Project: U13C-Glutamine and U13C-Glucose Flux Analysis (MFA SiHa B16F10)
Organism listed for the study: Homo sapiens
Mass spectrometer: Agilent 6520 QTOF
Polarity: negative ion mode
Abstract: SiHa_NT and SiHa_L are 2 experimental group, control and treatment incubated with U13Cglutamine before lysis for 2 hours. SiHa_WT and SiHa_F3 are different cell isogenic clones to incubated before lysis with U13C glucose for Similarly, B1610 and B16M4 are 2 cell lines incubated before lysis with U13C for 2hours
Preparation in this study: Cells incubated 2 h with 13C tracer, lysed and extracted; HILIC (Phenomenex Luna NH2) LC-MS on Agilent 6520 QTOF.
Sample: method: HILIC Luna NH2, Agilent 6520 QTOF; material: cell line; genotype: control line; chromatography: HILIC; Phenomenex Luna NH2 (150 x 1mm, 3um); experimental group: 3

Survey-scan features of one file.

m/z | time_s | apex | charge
295.891 | 1603 | 2.7e3 | -
672.753 | 1603 | 1.9e3 | -
434.973 | 1603 | 1.5e3 | -
674.772 | 1603 | 1.1e3 | -
492.801 | 1604 | 2.7e3 | -
216.915 | 1604 | 1.1e3 | -
157.946 | 1604 | 1.0e3 | -
340.896 | 1605 | 1.9e3 | -
593.778 | 1605 | 1.7e3 | -
611.789 | 1605 | 1.2e3 | -
175.959 | 1606 | 1.8e3 | -
320.886 | 1606 | 1.3e3 | -
628.744 | 1607 | 1.4e3 | -
215.914 | 1607 | 1.1e3 | -
417.867 | 1607 | 1.1e3 | -
550.768 | 1608 | 3.2e3 | -
275.107 | 1608 | 1.5e3 | -
448.262 | 1610 | 1.3e3 | -
256.877 | 1610 | 1.0e3 | -
296.887 | 1611 | 1.6e3 | -
643.353 | 1611 | 1.1e3 | -
196.994 | 1612 | 1.3e3 | -
168.965 | 1613 | 1.6e3 | -
390.965 | 1613 | 1.6e3 | 1
608.354 | 1613 | 1.1e3 | -
986.645 | 1613 | 1.1e3 | -
623.363 | 1613 | 1.1e3 | -
417.264 | 1613 | 1.0e3 | -
459.303 | 1614 | 1.5e3 | -
402.197 | 1614 | 1.3e3 | -
625.340 | 1614 | 1.1e3 | -
685.357 | 1615 | 1.1e3 | -
235.115 | 1615 | 1.0e3 | -
581.350 | 1615 | 1.0e3 | -
418.244 | 1615 | 9.9e2 | -
285.048 | 1616 | 2.8e3 | -
345.015 | 1616 | 2.1e3 | -
617.347 | 1616 | 1.2e3 | -
477.286 | 1617 | 1.2e3 | -
268.156 | 1618 | 1.7e3 | -
651.359 | 1618 | 1.3e3 | -
635.361 | 1618 | 1.2e3 | -
700.378 | 1618 | 1.1e3 | -
592.330 | 1618 | 1.1e3 | -
553.334 | 1618 | 1.0e3 | -
667.364 | 1618 | 1.0e3 | -
253.024 | 1619 | 2.5e3 | -
621.345 | 1619 | 1.0e3 | -
656.344 | 1619 | 1.0e3 | -
465.282 | 1619 | 1.0e3 | -
217.101 | 1620 | 1.2e3 | -
617.360 | 1620 | 1.2e3 | -
644.348 | 1620 | 1.1e3 | -
171.139 | 1621 | 1.3e3 | -
491.299 | 1621 | 1.1e3 | -
474.291 | 1621 | 1.1e3 | -
330.996 | 1622 | 2.4e3 | -
418.250 | 1622 | 1.3e3 | -
628.749 | 1622 | 1.2e3 | -
700.389 | 1622 | 1.2e3 | -
683.356 | 1622 | 1.1e3 | -
717.383 | 1622 | 1.0e3 | -
476.300 | 1623 | 1.3e3 | -
150.939 | 1623 | 1.0e3 | -
217.104 | 1624 | 1.0e3 | -
493.309 | 1624 | 1.0e3 | -
761.392 | 1624 | 1.0e3 | -
473.290 | 1625 | 1.8e3 | -
657.353 | 1625 | 1.3e3 | 1
669.370 | 1625 | 1.1e3 | -
495.302 | 1625 | 1.0e3 | -
413.826 | 1626 | 2.5e3 | -
699.387 | 1626 | 2.1e3 | -
643.365 | 1626 | 1.9e3 | -
609.353 | 1626 | 1.5e3 | -
685.369 | 1626 | 1.3e3 | 1
623.371 | 1626 | 1.2e3 | -
645.358 | 1626 | 1.2e3 | -
737.366 | 1626 | 1.1e3 | -
150.936 | 1626 | 1.1e3 | -
416.269 | 1627 | 3.1e3 | -
94.040 | 1627 | 1.8e3 | -
208.071 | 1627 | 1.6e3 | -
195.029 | 1627 | 1.5e3 | -
293.178 | 1627 | 1.4e3 | -
256.961 | 1627 | 1.0e3 | -
483.306 | 1627 | 1.0e3 | -
236.177 | 1628 | 2.7e3 | -
432.264 | 1628 | 2.5e3 | -
475.303 | 1628 | 2.4e3 | -
408.991 | 1628 | 2.1e3 | 1
673.368 | 1628 | 1.3e3 | 1
715.380 | 1628 | 1.2e3 | -
717.389 | 1628 | 1.1e3 | -
423.272 | 1628 | 1.0e3 | -
450.290 | 1628 | 1.0e3 | -
427.002 | 1629 | 2.6e3 | 1
315.253 | 1629 | 1.2e3 | -
174.059 | 1630 | 3.0e3 | -
607.381 | 1630 | 2.2e3 | -
617.353 | 1630 | 1.6e3 | -
701.381 | 1630 | 1.4e3 | -
304.170 | 1631 | 1.7e3 | -
463.276 | 1631 | 1.4e3 | -
735.369 | 1631 | 1.3e3 | 1
235.922 | 1631 | 1.2e3 | -
417.269 | 1631 | 1.2e3 | -
477.290 | 1631 | 1.1e3 | -
171.139 | 1631 | 1.1e3 | -
462.274 | 1631 | 1.0e3 | -
476.309 | 1631 | 1.0e3 | -
461.290 | 1632 | 2.4e3 | -
361.190 | 1632 | 1.7e3 | -
199.171 | 1632 | 1.6e3 | -
380.976 | 1632 | 1.6e3 | -
196.996 | 1632 | 1.3e3 | -
134.973 | 1632 | 1.1e3 | -
659.362 | 1632 | 1.1e3 | -
459.308 | 1633 | 2.4e3 | -
501.665 | 1633 | 1.8e3 | -
608.369 | 1633 | 1.1e3 | -
483.298 | 1633 | 1.1e3 | -
444.971 | 1633 | 1.0e3 | -
447.275 | 1634 | 2.5e3 | -
195.028 | 1634 | 1.7e3 | -
176.935 | 1634 | 1.6e3 | -
519.331 | 1634 | 1.5e3 | -
430.971 | 1634 | 1.4e3 | -
261.129 | 1634 | 1.4e3 | -
228.206 | 1635 | 2.7e3 | -
325.033 | 1635 | 2.0e3 | -
435.277 | 1635 | 1.4e3 | -
391.246 | 1635 | 1.2e3 | -
350.091 | 1635 | 1.1e3 | -
514.674 | 1636 | 1.6e3 | -
390.249 | 1636 | 1.3e3 | -
494.968 | 1636 | 1.2e3 | -
449.290 | 1637 | 2.9e3 | -
581.363 | 1637 | 1.2e3 | -
364.888 | 1637 | 1.2e3 | 3
404.233 | 1638 | 1.6e3 | -
463.284 | 1638 | 1.4e3 | -
295.157 | 1638 | 1.1e3 | -
434.290 | 1638 | 9.9e2 | -
323.192 | 1638 | 9.9e2 | -
439.114 | 1639 | 2.7e3 | 1
297.153 | 1639 | 1.9e3 | -
448.268 | 1639 | 1.7e3 | -
460.297 | 1639 | 1.0e3 | -
517.090 | 1640 | 1.5e3 | -
517.096 | 1641 | 1.5e3 | -
436.975 | 1641 | 1.4e3 | -
235.111 | 1641 | 1.3e3 | -
519.108 | 1641 | 1.3e3 | -
325.029 | 1642 | 1.5e3 | -
515.680 | 1643 | 1.4e3 | -
279.163 | 1643 | 1.4e3 | -
236.172 | 1644 | 1.3e3 | -
347.107 | 1644 | 1.1e3 | -
617.360 | 1645 | 1.0e3 | -
459.309 | 1646 | 1.7e3 | -
281.249 | 1646 | 1.2e3 | -
423.041 | 1646 | 1.2e3 | -
591.335 | 1647 | 1.1e3 | -
489.290 | 1648 | 1.2e3 | -
418.254 | 1648 | 1.1e3 | -
514.947 | 1648 | 1.1e3 | -
581.370 | 1649 | 1.1e3 | -
361.190 | 1650 | 1.5e3 | -
705.997 | 1650 | 1.4e3 | -
263.105 | 1650 | 9.9e2 | -
457.286 | 1651 | 1.0e3 | -
519.111 | 1653 | 2.1e3 | 1
217.102 | 1654 | 1.2e3 | -
354.856 | 1655 | 2.6e3 | -
550.770 | 1655 | 1.4e3 | -
483.299 | 1655 | 1.1e3 | -
390.964 | 1656 | 1.4e3 | -
364.890 | 1657 | 1.7e3 | -
345.013 | 1657 | 1.5e3 | -
347.096 | 1657 | 1.1e3 | -
192.905 | 1658 | 1.4e3 | -
390.968 | 1658 | 1.4e3 | -
476.302 | 1658 | 1.1e3 | -
442.867 | 1658 | 1.1e3 | -
285.048 | 1659 | 2.3e3 | -
354.858 | 1659 | 2.1e3 | -
146.029 | 1659 | 1.9e3 | -
311.118 | 1659 | 1.5e3 | -
284.270 | 1659 | 1.4e3 | -
489.297 | 1659 | 1.0e3 | -
413.826 | 1660 | 1.9e3 | -
265.004 | 1660 | 1.6e3 | -
604.068 | 1660 | 1.1e3 | -
521.105 | 1661 | 1.2e3 | -
195.035 | 1662 | 2.0e3 | -
448.261 | 1662 | 1.1e3 | -
275.881 | 1663 | 1.5e3 | -
468.159 | 1663 | 1.5e3 | -
235.112 | 1663 | 1.2e3 | -
